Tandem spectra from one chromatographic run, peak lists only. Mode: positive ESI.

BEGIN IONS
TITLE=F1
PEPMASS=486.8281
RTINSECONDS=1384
114.120 54
121.061 74
127.904 58
133.093 60
270.196 49
277.213 100
291.242 49
299.205 67
319.217 54
327.186 100
337.259 52
355.251 53
357.223 56
369.238 58
400.267 94
407.283 69
409.262 48
414.192 52
433.254 48
435.304 52
437.232 72
448.342 72
453.256 69
456.135 48
468.225 48
471.121 54
472.299 60
485.190 87
END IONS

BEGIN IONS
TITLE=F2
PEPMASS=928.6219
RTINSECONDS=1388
87.039 25
121.057 100
126.093 28
130.045 25
147.075 24
261.085 28
262.139 25
275.200 24
277.224 32
279.214 27
309.188 26
319.220 30
347.301 29
348.177 32
365.167 38
409.173 27
428.298 27
440.716 36
482.131 26
525.263 36
592.341 30
609.246 26
691.383 57
797.510 24
799.452 26
895.197 26
912.612 47
913.594 88
END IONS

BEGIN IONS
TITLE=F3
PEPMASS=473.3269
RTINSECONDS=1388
91.051 16
93.064 9
103.050 23
105.076 8
107.088 10
119.076 9
121.064 50
131.061 6
133.087 27
150.059 6
256.086 6
275.219 6
277.217 100
278.218 23
279.153 7
309.188 12
315.170 7
321.241 34
327.200 12
353.211 8
367.200 5
371.220 8
385.219 8
415.258 6
439.297 7
456.395 6
459.283 9
471.305 10
END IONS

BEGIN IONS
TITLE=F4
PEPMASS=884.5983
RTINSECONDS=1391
99.027 29
107.962 31
121.066 29
133.082 76
136.081 29
147.088 25
277.226 43
278.220 87
297.159 29
318.774 31
321.222 37
328.292 29
362.112 24
400.365 27
410.138 25
437.333 24
483.143 25
511.320 31
558.168 25
668.206 25
691.364 60
692.395 43
725.518 26
773.322 25
839.304 37
868.552 38
869.572 100
870.587 43
END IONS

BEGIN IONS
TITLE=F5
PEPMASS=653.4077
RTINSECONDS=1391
103.048 4
105.068 100
106.078 8
121.060 5
133.093 6
291.229 5
309.185 4
313.183 4
327.289 42
328.289 9
329.293 5
338.100 3
339.225 4
340.214 3
355.284 5
369.299 4
373.216 8
385.252 3
407.204 4
411.310 7
412.297 3
419.252 3
453.313 5
471.324 12
472.332 3
489.341 4
651.388 16
653.408 7
END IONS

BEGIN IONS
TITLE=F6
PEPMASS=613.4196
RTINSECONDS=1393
105.075 4
106.071 2
268.125 4
281.117 2
292.240 1
323.167 1
339.215 1
353.201 1
367.226 1
383.692 1
389.144 1
389.249 1
402.175 3
403.171 1
415.213 2
421.279 1
429.230 1
439.150 1
451.437 1
459.271 2
479.359 29
480.364 8
507.350 1
537.389 1
569.295 1
599.437 4
611.409 1
613.418 100
END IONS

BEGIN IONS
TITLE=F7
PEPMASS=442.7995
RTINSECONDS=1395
91.051 60
95.079 57
105.037 66
111.037 40
117.077 43
119.051 46
130.034 37
146.057 37
258.101 47
270.027 41
292.115 79
294.115 33
298.212 44
309.178 64
318.123 48
324.066 40
325.299 70
333.172 34
364.666 34
365.078 35
373.170 36
380.166 84
396.347 34
407.254 45
408.213 57
424.244 38
427.247 64
441.298 100
END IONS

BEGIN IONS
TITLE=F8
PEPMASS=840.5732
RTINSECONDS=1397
119.084 1
121.068 4
122.068 3
131.076 1
133.087 6
134.090 1
135.074 2
149.098 2
234.183 1
277.219 9
278.218 5
279.231 1
310.193 1
321.239 3
353.227 1
385.240 2
441.278 1
442.275 2
485.299 2
542.371 1
691.454 1
707.383 1
823.543 10
824.546 34
825.541 9
826.541 1
837.017 1
840.569 100
END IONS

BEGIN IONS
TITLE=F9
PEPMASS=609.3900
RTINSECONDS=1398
103.053 4
105.069 100
106.072 8
121.070 2
133.084 2
268.125 2
291.235 3
295.146 2
309.187 2
313.185 3
373.225 4
402.182 4
429.212 3
479.360 40
END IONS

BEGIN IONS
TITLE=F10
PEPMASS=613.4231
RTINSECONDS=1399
105.067 3
133.087 2
268.116 4
269.128 1
273.241 2
281.122 2
282.130 3
296.147 1
309.180 1
327.201 1
353.213 1
371.225 1
379.286 1
402.176 4
403.182 1
415.187 2
416.192 1
457.242 1
459.279 4
479.363 29
480.363 10
481.366 2
511.393 1
555.406 1
599.432 24
600.437 3
611.402 1
613.420 100
END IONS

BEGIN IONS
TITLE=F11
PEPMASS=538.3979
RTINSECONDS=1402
97.058 7
99.080 7
105.071 9
106.995 13
130.063 8
133.084 13
269.172 7
271.200 8
273.226 10
287.222 10
292.186 7
295.199 7
296.153 7
303.119 7
327.202 8
331.211 7
344.218 13
369.195 7
376.079 8
424.182 7
425.317 11
439.990 7
495.143 7
505.396 12
522.402 7
535.295 9
536.370 16
538.392 100
END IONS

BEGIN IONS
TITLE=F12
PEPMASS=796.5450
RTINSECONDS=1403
107.086 1
121.065 2
133.085 4
149.099 1
233.178 1
277.217 5
278.212 2
303.235 1
309.193 1
321.247 1
353.213 1
441.269 1
484.155 1
485.303 1
667.385 1
779.513 14
780.516 13
781.517 4
796.541 100
END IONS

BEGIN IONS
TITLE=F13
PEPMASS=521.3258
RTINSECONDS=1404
95.046 7
105.066 100
106.065 5
127.121 5
263.110 4
270.078 10
282.073 6
283.169 5
288.087 17
289.076 9
300.075 4
302.144 6
312.110 7
323.216 5
330.128 7
338.257 6
344.080 5
353.126 4
373.216 4
377.227 6
399.255 5
413.280 5
469.307 5
484.296 4
488.316 5
489.299 5
518.308 5
519.358 16
END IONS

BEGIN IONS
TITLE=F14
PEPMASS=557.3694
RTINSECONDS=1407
98.092 7
105.066 3
126.128 1
380.292 1
394.311 4
395.310 1
422.292 1
440.316 13
441.318 3
442.318 1
515.362 4
516.362 2
555.353 1
557.373 100
END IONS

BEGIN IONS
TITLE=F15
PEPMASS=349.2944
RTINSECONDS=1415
91.048 55
97.002 38
97.060 51
98.979 53
107.083 70
107.977 65
113.133 59
121.064 51
123.070 58
144.048 28
262.084 76
263.731 26
263.853 18
273.256 100
274.131 15
274.245 11
289.227 61
295.216 26
297.310 20
305.164 49
307.010 54
313.292 38
321.151 54
322.290 55
330.154 59
332.170 39
335.173 55
347.226 57
END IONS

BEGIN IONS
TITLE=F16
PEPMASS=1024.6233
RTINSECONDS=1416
103.051 2
105.068 41
106.070 6
113.056 1
130.038 2
131.082 5
134.084 2
148.081 1
313.090 9
314.104 4
327.176 2
329.187 1
355.189 2
373.218 6
374.228 2
379.727 1
429.236 2
505.284 4
527.300 2
529.280 1
538.313 1
549.303 1
593.387 1
890.572 2
1007.600 6
1008.626 6
1009.611 2
1024.621 100
END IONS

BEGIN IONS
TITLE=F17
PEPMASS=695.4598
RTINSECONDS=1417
295.082 2
296.087 1
301.184 1
305.123 1
306.118 1
313.098 6
314.108 1
316.188 1
357.300 3
363.157 1
381.174 12
382.182 2
383.179 1
439.220 2
440.215 1
533.356 1
619.403 5
620.410 2
621.404 1
677.440 1
692.516 1
693.469 2
695.454 100
END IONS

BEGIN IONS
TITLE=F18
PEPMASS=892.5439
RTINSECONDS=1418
236.981 11
295.100 17
304.154 10
313.101 100
314.105 13
315.081 10
317.220 15
323.071 11
330.302 12
386.344 13
387.269 48
417.163 16
442.232 11
462.202 12
463.278 11
529.171 10
530.338 10
539.245 11
551.241 11
564.241 10
582.349 16
583.116 10
584.419 10
680.669 10
741.411 10
772.472 12
862.247 10
877.540 12
END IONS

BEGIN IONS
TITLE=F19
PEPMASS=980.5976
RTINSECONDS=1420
105.067 100
106.072 18
109.089 4
117.080 4
121.067 3
133.089 6
266.071 4
269.156 4
295.086 6
296.082 5
313.096 62
314.094 16
315.093 3
342.138 5
373.227 5
374.224 6
455.320 4
529.297 4
542.143 6
669.185 5
671.461 4
703.381 4
720.446 4
845.477 4
963.572 6
964.575 11
965.590 11
980.601 79
END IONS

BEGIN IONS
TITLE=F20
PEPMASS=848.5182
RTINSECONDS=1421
101.068 12
105.069 85
106.067 32
121.066 17
123.076 12
131.084 23
147.079 17
269.132 10
279.145 11
311.139 11
313.096 100
314.105 25
317.126 11
326.125 12
363.184 12
398.251 13
441.324 12
444.136 12
453.270 13
479.232 12
485.178 20
504.295 12
516.123 11
523.984 11
649.231 11
831.510 21
832.504 61
833.515 23
END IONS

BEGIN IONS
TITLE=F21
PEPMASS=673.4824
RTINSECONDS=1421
97.055 3
110.058 3
118.081 3
146.084 10
295.081 6
313.099 13
313.268 14
314.284 4
316.209 4
331.273 8
332.269 4
382.078 3
383.327 5
384.313 4
385.309 4
392.197 3
413.146 3
417.247 7
559.356 3
629.238 3
639.388 4
645.477 6
646.478 4
655.457 34
656.462 15
670.416 9
671.432 11
673.474 100
END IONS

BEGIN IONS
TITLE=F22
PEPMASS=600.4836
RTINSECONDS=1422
121.064 3
156.091 2
163.113 2
277.217 11
282.067 3
295.080 5
295.208 3
297.177 4
303.206 2
311.188 3
311.289 17
312.293 5
313.097 8
321.234 4
335.228 2
345.248 3
353.211 2
359.226 2
361.155 2
405.159 2
431.210 2
491.286 11
507.272 2
525.292 2
530.253 2
567.386 2
583.336 2
600.479 100
END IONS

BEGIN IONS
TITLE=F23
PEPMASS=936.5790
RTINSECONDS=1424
105.069 100
106.071 48
121.064 18
131.086 21
240.992 24
259.163 18
268.122 19
269.151 37
302.162 20
343.136 19
345.236 20
367.223 17
401.234 25
412.365 17
412.868 22
419.236 21
423.338 17
443.086 17
449.273 17
475.279 17
479.277 17
538.233 19
575.892 21
610.194 22
670.354 17
675.863 22
679.528 17
703.392 24
END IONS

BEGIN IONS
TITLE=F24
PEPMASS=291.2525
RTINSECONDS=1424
85.096 78
105.064 100
107.002 63
107.099 48
143.836 26
256.091 87
258.143 74
263.214 61
272.195 24
273.253 76
277.176 56
284.114 65
END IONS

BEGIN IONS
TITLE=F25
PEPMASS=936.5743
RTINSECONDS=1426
105.064 100
106.075 44
109.094 16
121.059 42
131.090 37
132.116 19
163.144 21
293.214 28
313.183 17
317.212 22
338.934 20
354.241 16
365.152 17
379.233 17
397.235 24
492.262 18
516.178 17
536.525 18
589.429 19
663.387 20
667.338 44
703.388 17
764.487 17
801.466 19
805.748 16
920.533 62
921.557 58
922.545 18
END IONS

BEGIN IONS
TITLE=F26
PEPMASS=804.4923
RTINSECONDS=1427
105.070 49
106.071 12
131.080 4
133.087 5
148.089 4
269.154 4
283.173 4
309.190 6
313.091 7
328.171 5
354.218 4
373.220 9
374.226 8
375.209 3
440.212 3
441.099 5
460.307 3
477.229 8
483.232 4
493.235 3
617.555 12
618.539 4
683.392 7
684.416 6
787.470 39
788.465 38
789.460 13
804.487 100
END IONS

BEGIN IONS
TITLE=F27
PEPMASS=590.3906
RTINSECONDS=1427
103.038 18
105.064 5
264.093 4
270.030 4
277.211 13
278.217 4
321.237 11
325.180 4
329.196 4
332.309 5
334.093 4
336.274 6
367.018 5
415.237 7
455.308 5
457.208 4
459.303 4
461.237 51
462.231 8
463.234 4
491.992 4
555.342 5
572.399 4
573.380 22
574.376 12
587.328 4
588.357 8
590.390 100
END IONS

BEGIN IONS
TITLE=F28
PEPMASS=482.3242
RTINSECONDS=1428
103.049 2
105.071 3
107.027 2
109.114 3
110.059 86
110.983 3
111.066 10
119.084 4
151.088 2
158.961 3
173.083 2
270.023 2
283.076 3
297.094 2
327.288 31
328.279 7
329.993 3
330.110 2
345.257 3
347.231 2
349.181 3
371.109 2
399.276 3
400.310 2
415.225 3
429.258 3
480.344 6
482.322 100
END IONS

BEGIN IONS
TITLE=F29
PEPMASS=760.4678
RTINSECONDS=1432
101.051 3
103.055 3
105.067 38
106.073 6
121.061 5
131.086 2
133.086 4
147.078 6
270.030 2
309.192 2
313.169 4
327.176 3
337.133 2
373.213 8
374.215 4
397.254 2
419.242 4
489.293 2
639.366 9
640.377 4
699.403 2
743.436 42
744.436 27
745.442 7
757.481 6
758.278 2
758.501 7
760.463 100
END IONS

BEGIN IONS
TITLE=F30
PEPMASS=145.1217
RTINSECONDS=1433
113.026 100
114.023 32
126.029 16
END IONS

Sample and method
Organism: Bacteria (unidentified marine isolate)
Mass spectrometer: micrOTOF-Q II
Study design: Marine bacteria isolates were grown in A1 liquid medium and extracted with ethyl acetate for molecular networking. Isolates are annotated with insecticidal and cytotoxic activity and origin.
Insecticidal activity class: C
Extract: ethyl acetate
Material: bacterial culture extract
Medium: A1 liquid medium
Method: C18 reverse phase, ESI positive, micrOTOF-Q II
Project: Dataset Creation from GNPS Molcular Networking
